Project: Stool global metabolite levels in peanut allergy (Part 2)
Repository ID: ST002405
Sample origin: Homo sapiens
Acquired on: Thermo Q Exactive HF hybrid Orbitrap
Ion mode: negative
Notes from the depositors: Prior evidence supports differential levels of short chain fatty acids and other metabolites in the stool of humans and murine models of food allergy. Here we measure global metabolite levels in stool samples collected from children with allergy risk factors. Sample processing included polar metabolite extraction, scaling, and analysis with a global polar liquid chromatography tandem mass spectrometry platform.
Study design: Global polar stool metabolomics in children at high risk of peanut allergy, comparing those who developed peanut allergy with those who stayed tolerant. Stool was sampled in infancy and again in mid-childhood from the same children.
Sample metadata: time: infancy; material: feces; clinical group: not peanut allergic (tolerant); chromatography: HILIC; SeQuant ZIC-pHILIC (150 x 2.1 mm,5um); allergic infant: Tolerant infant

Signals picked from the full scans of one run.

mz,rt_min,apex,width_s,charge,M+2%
207.0860,4.65,4.5e4,12,-,-
131.0340,4.65,4.1e4,18,-,-
253.0501,4.65,4.0e4,23,-,-
151.0229,4.68,2.6e5,33,-,-
114.9355,4.68,1.8e5,19,-,-
127.0506,4.68,1.1e5,9,-,-
130.0866,4.68,1.1e5,9,-,-
280.1192,4.68,7.1e4,24,-,-
176.0379,4.68,6.5e4,23,-,-
227.1032,4.68,4.2e4,9,-,-
90.0269,4.68,3.8e4,7,-,-
241.0828,4.69,2.7e5,24,-,-
189.0380,4.69,1.3e5,20,-,-
215.0557,4.69,7.7e4,28,-,-
231.5882,4.69,7.2e4,16,-,-
105.9349,4.69,6.6e4,15,-,-
121.0121,4.69,6.2e4,5,-,-
125.8989,4.69,4.9e4,16,-,-
171.0657,4.69,4.7e4,16,-,-
432.1443,4.69,4.0e4,14,-,-
157.0499,4.69,4.0e4,11,-,-
100.0396,4.69,3.8e4,11,-,-
129.0550,4.72,6.7e4,18,-,-
395.2074,4.72,5.3e4,10,-,-
263.0727,4.72,5.1e4,13,-,-
106.0402,4.74,1.6e5,7,-,-
143.1071,4.74,1.6e5,20,-,-
149.0602,4.74,1.2e5,7,-,-
144.0450,4.74,9.8e4,18,-,-
145.0693,4.74,6.6e4,12,-,-
303.1541,4.74,6.6e4,11,-,-
190.1017,4.74,5.2e4,8,-,-
158.1180,4.74,5.0e4,21,-,-
357.1446,4.74,4.9e4,8,-,-
159.0655,4.74,4.9e4,8,-,-
311.1070,4.74,4.2e4,8,-,-
271.1550,4.74,4.0e4,11,-,-
115.0393,4.74,4.0e4,8,-,-
272.1614,4.76,7.8e4,38,-,-
198.0402,4.76,5.2e4,18,-,-
